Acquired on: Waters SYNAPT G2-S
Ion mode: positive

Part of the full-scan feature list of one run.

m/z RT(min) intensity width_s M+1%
201.888 5.32 2.6e2 48 -
195.065 5.40 2.0e3 13 -
158.961 5.40 9.2e2 185 -
156.043 5.40 5.4e2 107 -
192.949 5.40 3.8e2 60 -
389.813 5.40 3.7e2 39 -
261.111 5.40 3.2e2 24 -
405.171 5.40 2.2e2 31 -
253.194 5.46 2.0e3 20 -
159.956 5.46 1.3e3 147 -
141.959 5.46 1.3e3 200 -
151.923 5.46 1.0e3 31 -
149.024 5.46 8.9e2 16 -
237.935 5.46 4.6e2 44 -
521.198 5.46 4.4e2 28 -
275.889 5.46 2.0e2 36 -
370.222 5.54 9.1e2 20 -
174.127 5.54 2.5e2 31 -
407.129 5.60 1.5e3 20 -
475.119 5.60 1.1e3 24 -
149.059 5.60 6.0e2 20 -
196.912 5.60 4.1e2 128 -
173.096 5.60 3.9e2 72 -
184.884 5.60 3.1e2 21 -
177.957 5.60 2.1e2 31 -
299.127 5.67 2.1e3 20 -
295.168 5.67 1.8e3 16 -
133.065 5.67 1.5e3 20 -
317.120 5.67 8.9e2 53 -
123.081 5.67 8.9e2 20 -
331.209 5.67 8.5e2 20 -
295.149 5.67 4.1e2 31 -
107.049 5.67 3.9e2 31 -
135.992 5.67 2.4e2 63 -
223.095 5.73 1.8e3 45 -
203.066 5.73 1.5e3 20 -
159.077 5.73 1.4e3 25 -
126.971 5.73 1.2e3 237 -
239.059 5.73 7.8e2 36 -
473.199 5.73 4.9e2 41 -
